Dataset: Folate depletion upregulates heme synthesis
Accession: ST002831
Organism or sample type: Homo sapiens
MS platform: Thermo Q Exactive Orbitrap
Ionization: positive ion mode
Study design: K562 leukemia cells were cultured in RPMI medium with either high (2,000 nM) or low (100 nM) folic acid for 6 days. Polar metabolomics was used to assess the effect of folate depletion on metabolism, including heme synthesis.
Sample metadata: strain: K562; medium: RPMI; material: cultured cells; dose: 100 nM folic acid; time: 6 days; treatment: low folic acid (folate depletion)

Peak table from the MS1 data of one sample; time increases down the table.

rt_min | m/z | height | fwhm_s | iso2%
3.44 | 344.097 | 3.3e5 | 28 | -
3.44 | 326.146 | 3.3e5 | 11 | -
3.44 | 219.067 | 3.1e5 | 11 | -
3.44 | 91.039 | 2.9e5 | 11 | -
3.44 | 323.082 | 2.8e5 | 11 | -
3.44 | 254.087 | 2.7e5 | 9 | -
3.44 | 295.092 | 2.6e5 | 15 | -
3.44 | 87.044 | 2.1e5 | 11 | -
3.44 | 134.053 | 2.0e5 | 9 | -
3.44 | 185.123 | 1.9e5 | 11 | -
3.44 | 744.589 | 1.8e5 | 11 | -
3.48 | 501.170 | 1.5e6 | 15 | -
3.48 | 267.050 | 1.2e6 | 17 | -
3.48 | 364.116 | 1.1e6 | 13 | -
3.48 | 259.042 | 9.3e5 | 19 | -
3.48 | 254.066 | 7.4e5 | 15 | -
3.48 | 173.038 | 5.7e5 | 15 | -
3.48 | 377.163 | 5.4e5 | 17 | -
3.48 | 192.082 | 5.2e5 | 15 | -
3.48 | 219.050 | 5.1e5 | 17 | -
3.48 | 150.075 | 4.6e5 | 11 | -
3.48 | 387.151 | 3.9e5 | 11 | -
3.48 | 485.168 | 3.9e5 | 13 | -
3.48 | 431.101 | 3.6e5 | 13 | -
3.48 | 511.199 | 2.8e5 | 11 | -
3.48 | 224.116 | 2.5e5 | 9 | -
3.48 | 329.134 | 2.3e5 | 13 | -
3.48 | 282.118 | 2.2e5 | 13 | -
3.48 | 428.106 | 2.2e5 | 11 | -
3.48 | 304.066 | 2.1e5 | 9 | -
3.51 | 185.099 | 1.5e6 | 17 | -
3.51 | 192.029 | 7.5e5 | 26 | -
3.51 | 185.025 | 7.5e5 | 17 | -
3.51 | 170.093 | 5.0e5 | 15 | -
3.51 | 399.145 | 4.7e5 | 13 | -
3.51 | 182.009 | 4.4e5 | 15 | -
3.51 | 315.130 | 4.1e5 | 11 | -
3.51 | 370.098 | 4.1e5 | 17 | -
3.51 | 100.039 | 4.1e5 | 22 | -
3.51 | 185.108 | 3.8e5 | 11 | -
3.51 | 297.108 | 2.8e5 | 11 | -
3.51 | 205.071 | 2.7e5 | 11 | -
3.51 | 246.117 | 2.4e5 | 17 | -
3.55 | 138.019 | 3.9e5 | 13 | -
3.55 | 265.130 | 3.5e5 | 28 | -
3.55 | 211.089 | 3.0e5 | 9 | -
3.55 | 142.050 | 2.8e5 | 9 | -
3.55 | 352.103 | 2.6e5 | 15 | -
3.55 | 113.060 | 2.4e5 | 13 | -
3.55 | 239.055 | 2.0e5 | 26 | -
3.55 | 254.114 | 1.6e5 | 9 | -
3.59 | 270.113 | 1.4e6 | 13 | -
3.59 | 113.077 | 1.4e6 | 11 | -
3.59 | 126.055 | 1.3e6 | 17 | -
3.59 | 113.040 | 1.2e6 | 9 | -
3.59 | 113.079 | 4.9e5 | 11 | -
3.59 | 287.074 | 2.6e5 | 9 | -
3.59 | 154.045 | 2.3e5 | 13 | -
3.59 | 388.087 | 1.8e5 | 11 | -
3.59 | 232.155 | 1.7e5 | 9 | -
3.62 | 305.142 | 7.0e5 | 13 | -
3.62 | 287.057 | 5.1e5 | 9 | -
3.62 | 227.223 | 3.7e5 | 24 | -
3.62 | 82.053 | 3.3e5 | 11 | -
3.62 | 243.061 | 3.1e5 | 50 | -
3.62 | 759.573 | 3.0e5 | 45 | -
3.62 | 377.146 | 2.7e5 | 15 | -
3.62 | 134.060 | 2.3e5 | 9 | -
3.62 | 206.004 | 2.0e5 | 11 | -
3.66 | 113.038 | 1.1e6 | 9 | -
3.66 | 290.087 | 9.4e5 | 39 | -
3.66 | 113.064 | 7.4e5 | 11 | -
3.66 | 113.062 | 5.0e5 | 9 | -
3.66 | 109.076 | 4.6e5 | 17 | -
3.66 | 273.060 | 3.7e5 | 34 | -
3.66 | 208.022 | 3.1e5 | 17 | -
3.66 | 364.088 | 2.9e5 | 17 | -
3.66 | 298.150 | 2.7e5 | 13 | -
3.66 | 190.011 | 2.7e5 | 13 | -
3.66 | 81.045 | 2.5e5 | 17 | -
3.66 | 315.082 | 2.5e5 | 32 | -
3.66 | 139.068 | 2.2e5 | 9 | -
3.66 | 704.578 | 1.9e5 | 9 | -
3.69 | 154.014 | 6.5e5 | 37 | -
3.69 | 156.077 | 4.8e5 | 13 | -
3.69 | 157.078 | 3.8e5 | 13 | -
3.69 | 114.078 | 3.8e5 | 13 | -
3.69 | 118.123 | 3.4e5 | 11 | -
3.69 | 113.085 | 3.3e5 | 13 | -
3.69 | 810.600 | 2.2e5 | 41 | -
3.69 | 327.119 | 1.8e5 | 19 | -
3.73 | 136.003 | 1.5e6 | 19 | -
3.73 | 283.093 | 1.4e6 | 32 | -
3.73 | 202.071 | 6.2e5 | 32 | -
3.73 | 347.061 | 5.8e5 | 19 | -
3.73 | 220.045 | 5.6e5 | 24 | -
3.73 | 228.062 | 4.1e5 | 15 | -
3.73 | 223.072 | 3.4e5 | 24 | -
3.73 | 412.109 | 3.2e5 | 22 | -
3.73 | 446.130 | 3.1e5 | 26 | -
3.73 | 230.248 | 3.0e5 | 39 | -
3.73 | 250.119 | 2.5e5 | 19 | -
3.73 | 193.072 | 2.1e5 | 9 | -
3.73 | 440.141 | 2.0e5 | 15 | -
3.73 | 144.085 | 1.8e5 | 11 | -
3.73 | 84.508 | 1.5e5 | 28 | -
3.73 | 763.596 | 1.3e5 | 26 | -
3.73 | 267.098 | 1.3e5 | 9 | -
3.77 | 150.055 | 1.3e6 | 15 | -
3.77 | 400.109 | 1.1e6 | 17 | -
3.77 | 241.082 | 1.0e6 | 19 | -
3.77 | 230.066 | 9.3e5 | 30 | -
3.77 | 211.072 | 7.1e5 | 24 | -
3.77 | 150.113 | 6.7e5 | 15 | -
3.77 | 255.098 | 6.1e5 | 19 | -
3.77 | 152.048 | 5.7e5 | 101 | -
3.77 | 303.082 | 4.6e5 | 17 | -
3.77 | 268.129 | 4.3e5 | 15 | -
3.77 | 287.087 | 4.1e5 | 65 | -
3.77 | 230.988 | 4.0e5 | 19 | -
3.77 | 392.119 | 3.8e5 | 22 | -
3.77 | 405.064 | 3.2e5 | 17 | -
3.77 | 99.055 | 3.1e5 | 15 | -
3.77 | 237.196 | 3.0e5 | 102 | -
3.77 | 284.076 | 2.9e5 | 17 | -
3.77 | 375.090 | 2.8e5 | 35 | -
3.77 | 241.071 | 2.8e5 | 54 | -
3.77 | 386.093 | 2.7e5 | 26 | -
3.77 | 270.061 | 2.7e5 | 56 | -
3.77 | 204.033 | 2.6e5 | 13 | -
3.77 | 783.572 | 2.4e5 | 80 | -
3.77 | 286.056 | 2.3e5 | 19 | -
3.77 | 198.088 | 2.3e5 | 32 | -
3.77 | 213.040 | 2.1e5 | 35 | -
3.77 | 333.093 | 2.1e5 | 15 | -
3.77 | 319.114 | 2.0e5 | 26 | -
3.77 | 306.082 | 2.0e5 | 37 | -
3.77 | 230.102 | 2.0e5 | 15 | -
3.77 | 331.002 | 1.8e5 | 11 | -
3.77 | 209.102 | 1.4e5 | 13 | -
3.77 | 146.981 | 1.2e5 | 15 | -
3.77 | 352.124 | 1.2e5 | 9 | -
3.80 | 329.115 | 5.9e5 | 15 | -
3.80 | 107.060 | 5.4e5 | 13 | -
3.80 | 144.066 | 3.4e5 | 28 | -
3.80 | 188.019 | 3.2e5 | 24 | -
3.80 | 126.078 | 3.1e5 | 13 | -
3.80 | 144.982 | 2.9e5 | 43 | -
3.80 | 165.066 | 2.6e5 | 13 | -
3.80 | 184.061 | 2.6e5 | 110 | -
3.80 | 273.108 | 2.3e5 | 86 | -
3.80 | 231.050 | 2.3e5 | 43 | -
3.80 | 284.096 | 2.3e5 | 22 | -
3.80 | 337.113 | 2.0e5 | 19 | -
3.80 | 809.588 | 1.8e5 | 30 | -
3.80 | 308.134 | 1.6e5 | 19 | -
3.80 | 112.040 | 1.6e5 | 17 | -
3.80 | 258.098 | 1.5e5 | 24 | -
3.80 | 333.129 | 1.5e5 | 17 | -
3.80 | 247.045 | 1.5e5 | 11 | -
3.80 | 353.098 | 1.5e5 | 19 | -
3.80 | 352.114 | 1.3e5 | 9 | -
3.80 | 267.061 | 1.2e5 | 11 | -
3.84 | 172.080 | 1.4e6 | 17 | -
3.84 | 145.061 | 4.7e5 | 13 | -
3.84 | 194.045 | 4.5e5 | 22 | -
3.84 | 198.040 | 3.8e5 | 24 | -
3.84 | 257.113 | 3.0e5 | 19 | -
3.84 | 256.093 | 2.9e5 | 19 | -
3.84 | 118.050 | 2.8e5 | 28 | -
3.84 | 193.058 | 2.6e5 | 11 | -
3.84 | 428.140 | 2.5e5 | 17 | -
3.84 | 330.081 | 2.4e5 | 28 | -
3.84 | 244.045 | 2.4e5 | 26 | -
3.84 | 378.103 | 2.3e5 | 19 | -
3.84 | 129.066 | 1.9e5 | 17 | -
3.84 | 814.632 | 1.8e5 | 32 | -
3.84 | 263.076 | 1.7e5 | 15 | -
3.84 | 173.056 | 1.7e5 | 26 | -
3.84 | 160.061 | 1.6e5 | 19 | -
3.84 | 303.071 | 1.6e5 | 39 | -
3.84 | 230.030 | 1.5e5 | 9 | -
3.84 | 228.087 | 1.4e5 | 30 | -
3.84 | 156.029 | 1.4e5 | 28 | -
3.84 | 407.152 | 1.4e5 | 11 | -
3.84 | 242.114 | 1.2e5 | 17 | -
3.87 | 239.103 | 9.5e5 | 19 | -
3.87 | 124.087 | 8.1e5 | 32 | -
3.87 | 272.040 | 7.8e5 | 17 | -
3.87 | 385.170 | 6.6e5 | 22 | -
3.87 | 419.130 | 6.2e5 | 22 | -
3.87 | 312.033 | 5.8e5 | 17 | -
3.87 | 228.196 | 5.4e5 | 217 | -
3.87 | 321.082 | 5.0e5 | 45 | -
3.87 | 313.103 | 4.9e5 | 28 | -
3.87 | 304.139 | 3.8e5 | 39 | -
3.87 | 240.050 | 3.3e5 | 26 | -
3.87 | 315.174 | 3.3e5 | 22 | -
3.87 | 224.103 | 3.0e5 | 24 | -
3.87 | 264.108 | 2.9e5 | 26 | -
